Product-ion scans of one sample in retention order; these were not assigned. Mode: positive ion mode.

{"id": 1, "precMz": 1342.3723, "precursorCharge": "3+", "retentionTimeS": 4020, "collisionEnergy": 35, "mz": [1640.1390, 789.1787, 1327.2644, 1770.5985, 1873.5847, 1613.9652, 1648.9779, 413.2038, 1149.6140, 870.7612, 1618.6514, 690.3201, 1272.3284, 598.4568, 1271.7115], "intensity": [999, 994, 745, 599, 521, 354, 340, 329, 325, 283, 199, 185, 126, 119, 101]}

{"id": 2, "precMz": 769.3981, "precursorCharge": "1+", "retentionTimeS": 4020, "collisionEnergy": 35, "mz": [607.5209, 751.0112, 463.3912, 751.8680, 747.2822, 589.3704, 339.2858, 733.5099, 643.1979, 584.8031, 721.7109, 725.4600, 646.3386, 737.1472, 487.4059, 744.6091, 311.3626, 667.4432, 571.4036, 692.2571, 413.2706, 702.5959], "intensity": [999, 898, 343, 324, 323, 277, 266, 257, 234, 231, 228, 216, 215, 209, 206, 167, 164, 159, 147, 145, 143, 140]}

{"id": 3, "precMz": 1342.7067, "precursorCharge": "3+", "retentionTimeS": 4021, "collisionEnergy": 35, "mz": [1079.6080, 1609.7656, 1315.2385, 1619.5376, 1081.3333, 1609.0610, 1115.8599, 1618.7751, 579.9882, 1720.1053, 996.3872, 1306.1140, 1332.0922, 1161.4160], "intensity": [999, 670, 441, 408, 333, 309, 263, 230, 211, 129, 119, 111, 98, 71]}

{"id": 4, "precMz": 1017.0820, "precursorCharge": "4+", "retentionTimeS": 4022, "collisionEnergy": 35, "mz": [1000.4207, 1001.1462, 983.0551, 1155.7413, 878.8754, 970.8038, 1211.1593, 953.7360, 1247.4619, 987.8060, 996.0510, 971.9841, 980.6776, 972.8420, 951.9277, 1347.6699, 996.7267, 1183.2578, 890.5320, 1063.4714, 892.9103, 1108.8959], "intensity": [999, 841, 322, 227, 226, 202, 202, 191, 181, 170, 168, 164, 159, 156, 156, 152, 151, 150, 130, 128, 127, 115]}

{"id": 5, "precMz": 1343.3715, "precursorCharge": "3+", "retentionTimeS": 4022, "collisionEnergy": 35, "mz": [1619.4801, 1610.7230, 1309.8918, 1371.6774, 1666.1171, 1320.2559, 1267.0681, 1477.4630, 1751.5668, 1324.3420, 1185.3160, 771.3092, 1420.7980, 1188.8416, 1268.1536, 789.4830, 838.5823, 1128.7693, 1693.2186, 1281.8381, 1478.2650, 1054.8790], "intensity": [999, 396, 273, 218, 196, 180, 168, 166, 135, 131, 128, 128, 120, 109, 79, 78, 78, 77, 72, 71, 69, 66]}

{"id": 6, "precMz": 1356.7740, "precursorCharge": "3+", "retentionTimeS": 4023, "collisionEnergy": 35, "mz": [1797.4135, 1198.4895, 1796.6024, 1248.1011, 1232.2207, 1247.3667, 1648.7614, 1404.2234, 1460.7679, 1303.8297, 1183.9724, 1847.4518, 570.4854, 1647.9537, 1591.6014, 1534.3044, 1192.7609, 1639.0289, 1297.3700, 1183.1694, 1218.8632, 1848.3879], "intensity": [999, 897, 353, 336, 245, 230, 192, 150, 140, 130, 94, 93, 85, 77, 74, 71, 69, 63, 60, 60, 57, 51]}

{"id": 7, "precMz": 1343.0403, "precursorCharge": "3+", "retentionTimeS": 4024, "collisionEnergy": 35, "mz": [1074.1216, 1618.9122, 1477.7097, 606.5173, 624.5249, 1053.8359, 1082.6785, 1610.3553, 1128.7902, 974.1395, 1245.2820, 787.2747, 749.2518, 1319.9351, 1479.0769, 1306.7822, 1181.3402, 1056.4962, 646.2461, 882.8262, 578.1791, 1619.9867], "intensity": [999, 974, 943, 749, 584, 459, 374, 367, 268, 262, 242, 202, 196, 189, 185, 174, 161, 141, 139, 129, 100, 97]}

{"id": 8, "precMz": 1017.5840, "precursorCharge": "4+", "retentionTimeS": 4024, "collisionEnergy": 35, "mz": [1000.7061, 1001.5223, 995.8696, 878.6796, 1247.0574, 999.7837, 1155.3372, 987.6874, 962.6890, 983.8098, 1082.0347, 992.1672, 1217.4452, 970.7316, 1063.8499, 1387.7256, 869.1591, 1132.0127, 1208.9470, 967.6978, 957.8879, 1141.7430], "intensity": [999, 366, 301, 215, 202, 199, 194, 173, 155, 140, 122, 119, 114, 114, 108, 105, 103, 102, 98, 98, 97, 97]}

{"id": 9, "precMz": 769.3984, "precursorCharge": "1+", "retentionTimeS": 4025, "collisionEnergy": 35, "mz": [751.2250, 607.0062, 751.9669, 750.2949, 733.4503, 746.7175, 607.7037, 696.9859, 628.2036, 463.4020, 671.2269, 411.2629, 491.6694, 449.5388, 725.7182, 646.4565, 760.0596, 318.9346, 625.5531, 590.1205, 583.7453, 574.9896], "intensity": [999, 862, 742, 669, 496, 466, 347, 223, 221, 221, 215, 211, 198, 177, 174, 173, 166, 150, 149, 148, 146, 143]}

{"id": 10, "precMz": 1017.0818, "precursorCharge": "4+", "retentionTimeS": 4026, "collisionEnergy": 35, "mz": [1000.5073, 1001.2437, 1155.5338, 970.7540, 966.9924, 1063.6206, 1003.3636, 982.9872, 997.8981, 979.3899, 1357.2151, 1120.2335, 955.5562, 1268.7474, 1225.2449, 1183.6808, 971.3977, 914.0693, 998.8370, 967.9307, 973.3762, 1315.1823], "intensity": [999, 285, 146, 130, 130, 107, 97, 95, 93, 89, 87, 87, 73, 73, 71, 70, 70, 68, 65, 61, 61, 60]}

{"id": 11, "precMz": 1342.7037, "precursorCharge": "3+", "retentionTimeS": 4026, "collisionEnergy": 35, "mz": [1155.0044, 1321.4026, 1476.7125, 1185.6904, 1441.5679, 1319.3729, 699.9541, 1322.5095, 1284.2822, 1308.5055, 1878.2191, 1626.5773, 1477.6979, 1421.1813, 1276.1965, 1221.2036, 1499.4939, 1610.1842, 1081.5835, 1306.3682], "intensity": [999, 922, 847, 706, 687, 676, 630, 540, 495, 459, 416, 403, 351, 331, 313, 300, 276, 211, 197, 98]}

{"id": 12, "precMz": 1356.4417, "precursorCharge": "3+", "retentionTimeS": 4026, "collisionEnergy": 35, "mz": [1796.9294, 1198.2150, 1247.5188, 1231.9055, 1648.1819, 1304.0503, 1460.6720, 1404.2629, 1847.5750, 1192.4697, 1218.8351, 1797.9791, 1648.8854, 1639.2047, 1333.5474, 1638.3785, 1183.1976, 570.5026, 1248.5555, 1154.8502, 1591.4222, 1183.9150], "intensity": [999, 589, 282, 264, 191, 121, 114, 103, 85, 75, 69, 59, 57, 55, 50, 46, 45, 44, 44, 44, 42, 41]}

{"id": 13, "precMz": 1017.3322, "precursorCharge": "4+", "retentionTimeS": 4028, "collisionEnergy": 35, "mz": [1000.8165, 1000.0322, 978.9521, 988.0054, 996.5403, 995.7869, 1131.6272, 1390.4115, 1079.3881, 970.7490, 958.1631, 845.1108, 972.0204, 700.6361, 920.5665, 902.3574, 1236.2673, 1217.9619, 992.4840, 893.5668, 1212.3113, 869.6412], "intensity": [999, 741, 320, 266, 259, 212, 172, 160, 136, 133, 133, 121, 115, 108, 107, 107, 106, 104, 97, 95, 93, 92]}

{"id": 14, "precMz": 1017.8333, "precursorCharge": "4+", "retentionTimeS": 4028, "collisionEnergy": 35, "mz": [1063.7490, 1155.4790, 878.7761, 970.8896, 1000.7837, 765.7549, 1183.4537, 987.8906, 1120.2394, 998.2009, 1268.8588, 914.1517, 879.8839, 1218.7551, 996.2300, 787.0112, 980.4565, 1372.5017, 999.9438, 850.9878, 870.8687, 981.4338], "intensity": [999, 985, 814, 780, 670, 639, 565, 390, 389, 384, 365, 302, 262, 256, 229, 219, 206, 191, 171, 170, 164, 160]}

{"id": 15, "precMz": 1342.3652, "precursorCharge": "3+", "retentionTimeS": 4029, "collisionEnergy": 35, "mz": [1328.3091, 1619.1322, 1477.6880, 1080.1016, 1128.8796, 1218.7998, 1044.2441, 1362.8015, 1610.6439, 1425.2079, 1620.5739, 965.6543, 1476.8794, 1034.4988, 522.5764, 509.3604, 624.7957, 1478.4323, 1065.2048, 1296.5919], "intensity": [999, 658, 441, 360, 298, 212, 211, 196, 196, 171, 161, 149, 125, 123, 113, 97, 90, 79, 72, 67]}

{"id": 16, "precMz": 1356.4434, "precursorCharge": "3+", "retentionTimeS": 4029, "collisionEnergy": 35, "mz": [1796.9749, 1198.2219, 1231.9453, 1247.2754, 1648.2665, 1247.9631, 1591.1794, 1460.6884, 1404.1875, 1183.4370, 1303.6206, 1638.6420, 1788.4908, 1155.2600, 1534.0629, 1847.9309, 1218.7457, 1847.1744, 1304.3086, 1198.8751, 1704.7697, 1554.7845], "intensity": [999, 547, 249, 215, 190, 176, 115, 110, 110, 108, 75, 69, 65, 64, 62, 57, 53, 47, 46, 41, 41, 35]}

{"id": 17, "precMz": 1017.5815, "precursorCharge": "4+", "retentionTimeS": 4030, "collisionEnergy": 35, "mz": [1000.9467, 1000.1150, 987.6244, 765.6321, 958.0444, 1155.1156, 1156.0867, 998.4027, 1211.6539, 996.1100, 1268.7814, 941.6149, 997.1814, 734.6620, 851.1194, 885.1068, 978.9731, 880.7107, 983.1467, 915.2817, 1313.2753, 899.4558], "intensity": [999, 821, 671, 558, 400, 352, 311, 285, 272, 272, 258, 218, 215, 195, 195, 194, 182, 177, 172, 165, 159, 153]}

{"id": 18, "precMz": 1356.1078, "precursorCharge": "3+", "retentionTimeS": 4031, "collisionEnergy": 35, "mz": [1796.9196, 1198.3328, 1247.4805, 1231.9006, 1648.2140, 1460.8185, 1183.4480, 1303.7244, 1219.0184, 1404.2147, 1338.2578, 1847.6862, 1591.2622, 1797.8035, 1192.3306, 1704.7307, 570.4721, 1748.2693, 1297.3212, 1269.5419, 1497.2136, 1534.0869], "intensity": [999, 653, 345, 263, 170, 166, 131, 119, 97, 92, 76, 69, 69, 68, 65, 61, 60, 52, 50, 46, 46, 43]}

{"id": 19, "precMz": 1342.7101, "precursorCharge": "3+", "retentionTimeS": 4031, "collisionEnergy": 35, "mz": [1420.7377, 1319.6553, 1283.1978, 1285.9551, 1611.8679, 1217.1641, 725.8941, 1315.1982, 1250.6941, 1619.2527, 1310.2864], "intensity": [999, 841, 677, 621, 549, 539, 465, 442, 424, 218, 144]}

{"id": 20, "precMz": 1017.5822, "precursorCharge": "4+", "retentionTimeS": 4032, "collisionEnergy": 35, "mz": [1000.4556, 970.8301, 1347.2208, 1063.6017, 1155.2322, 983.4462, 998.3992, 878.6854, 1268.6077, 972.8042, 1156.0020, 1001.1385, 991.8007, 996.0729, 985.6426, 879.4569, 777.8928, 1247.3394, 1230.9983, 868.6672, 999.4156, 869.3225], "intensity": [999, 983, 723, 701, 577, 575, 539, 516, 484, 482, 472, 436, 431, 370, 354, 279, 272, 257, 234, 227, 226, 207]}

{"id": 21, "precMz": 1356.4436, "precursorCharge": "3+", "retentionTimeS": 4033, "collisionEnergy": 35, "mz": [1796.9020, 1198.3230, 1247.3623, 1648.4402, 1231.9633, 1247.9775, 1404.2024, 1847.4630, 1183.4705, 1304.1423, 1460.6632, 1297.3618, 1218.8853, 1797.7272, 570.4863, 1192.7660, 1534.0455, 1303.5040, 1787.9939, 1704.7815, 1554.8942, 1590.9418], "intensity": [999, 708, 284, 231, 161, 153, 149, 125, 123, 99, 98, 85, 71, 70, 69, 51, 50, 50, 47, 43, 39, 38]}

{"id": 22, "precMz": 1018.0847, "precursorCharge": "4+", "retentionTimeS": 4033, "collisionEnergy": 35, "mz": [878.8672, 1156.2366, 970.8809, 1063.9036, 1155.3682, 1268.7489, 765.7770, 914.3827, 1183.5696, 1120.2432, 1247.5907, 1000.8699, 1212.4470, 778.1157, 998.1880, 971.7555, 737.2704, 996.3179, 1120.8914, 998.9690, 822.2043, 1184.3854], "intensity": [999, 738, 723, 569, 525, 427, 340, 340, 326, 317, 261, 218, 179, 178, 154, 140, 139, 137, 135, 122, 121, 113]}

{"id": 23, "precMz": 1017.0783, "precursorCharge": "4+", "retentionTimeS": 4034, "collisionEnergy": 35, "mz": [1000.4729, 1155.8037, 851.0792, 1183.3176, 1154.9148, 878.5533, 1077.0048, 970.7947, 1247.2976, 999.2405, 1063.5222, 984.6516, 986.5720, 1268.5267, 1120.1875, 971.5087, 983.4558, 591.9774, 1391.9333, 957.5967, 1001.3269, 822.1082], "intensity": [999, 506, 370, 305, 299, 285, 281, 273, 236, 209, 161, 145, 144, 131, 128, 124, 120, 106, 105, 103, 100, 98]}

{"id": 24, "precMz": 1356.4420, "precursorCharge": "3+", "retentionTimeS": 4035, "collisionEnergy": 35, "mz": [1796.9454, 1198.3267, 1648.3809, 1247.2598, 1303.7805, 1247.8987, 1218.9524, 1183.4534, 1404.1497, 1460.6144, 1231.9768, 1591.2007, 1338.0736, 1297.3333, 570.3745, 1798.2927, 1748.3737, 1847.0286, 1534.0013, 1847.6383, 1199.4084, 1189.9583], "intensity": [999, 440, 201, 186, 146, 130, 102, 93, 93, 88, 86, 78, 55, 51, 43, 41, 38, 38, 35, 34, 32, 32]}

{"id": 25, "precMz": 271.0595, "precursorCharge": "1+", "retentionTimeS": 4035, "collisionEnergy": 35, "mz": [253.1005, 152.9578, 229.0044, 242.8946, 211.1040, 229.9146, 225.0609, 145.0313, 187.1278, 203.2133, 223.2323, 147.1363, 256.0526, 110.8619, 213.9001, 154.0406, 214.9939, 192.9490, 262.2990, 196.9342, 183.1850, 119.0125], "intensity": [999, 399, 238, 171, 107, 63, 56, 53, 52, 48, 46, 44, 42, 41, 36, 35, 34, 33, 33, 32, 32, 31]}

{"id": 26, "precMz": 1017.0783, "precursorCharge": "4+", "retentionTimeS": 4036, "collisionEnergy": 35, "mz": [1000.4956, 998.4894, 996.0422, 1001.1047, 1542.9966, 978.6470, 829.5930, 980.0518, 1267.8939, 1206.3589, 833.2810, 931.1125, 904.7716, 1092.6361, 1440.4835, 971.2427, 907.6246, 854.6276, 987.8820, 1473.9130, 893.4290, 886.3601], "intensity": [999, 778, 659, 480, 397, 383, 311, 302, 288, 266, 264, 262, 254, 233, 229, 227, 221, 214, 208, 204, 203, 202]}

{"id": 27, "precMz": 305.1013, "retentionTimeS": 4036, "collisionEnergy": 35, "mz": [202.9949], "intensity": [999]}

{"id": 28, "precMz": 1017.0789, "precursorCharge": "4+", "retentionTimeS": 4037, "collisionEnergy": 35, "mz": [1000.7695, 1000.0623, 878.5565, 1155.6317, 997.3324, 996.2177, 970.7286, 1063.6787, 1348.0015, 1183.3792, 998.8345, 892.9973, 815.5748, 765.5148, 1135.3767, 1247.2871, 1411.9847, 1156.6005, 989.0154, 1130.8154, 1531.4418, 1147.0585], "intensity": [999, 870, 821, 735, 642, 543, 482, 451, 377, 355, 338, 301, 283, 268, 255, 252, 244, 212, 211, 208, 206, 203]}

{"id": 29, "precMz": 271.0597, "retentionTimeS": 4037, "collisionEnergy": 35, "mz": [253.2094, 153.0025, 229.1082, 243.1595, 203.0963, 230.0350, 225.1075, 235.2081, 119.0819, 144.9759, 199.1660, 256.1772, 239.0446, 247.9736, 185.1585, 207.1753, 215.1504, 161.0476, 211.2069, 187.1265, 173.1312, 170.9567], "intensity": [999, 602, 228, 145, 134, 103, 87, 81, 71, 70, 67, 65, 55, 46, 45, 44, 38, 37, 36, 36, 34, 32]}

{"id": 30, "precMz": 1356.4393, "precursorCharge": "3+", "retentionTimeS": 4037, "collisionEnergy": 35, "mz": [1796.9867, 1198.2799, 1247.6547, 1231.9561, 1648.5504, 1183.4469, 1303.6810, 1219.0139, 1460.4565, 1591.0504, 1847.6360, 1269.5983, 1533.9813, 570.4868, 1461.1200, 1403.8108, 1304.5457, 1155.0585, 1572.9240, 1647.7378, 1297.3774, 1798.0748], "intensity": [999, 615, 321, 182, 175, 116, 95, 79, 78, 65, 63, 62, 54, 53, 49, 48, 44, 43, 42, 42, 37, 35]}

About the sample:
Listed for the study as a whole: Petroselinum crispum, blank sample
MS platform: LTQ-FT (Thermo Fisher Scientific)
Run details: tissue: shoot; organism: Petroselinum crispum; cultivar: Paramount
Title: LC-MS analysis of parsley
Accession: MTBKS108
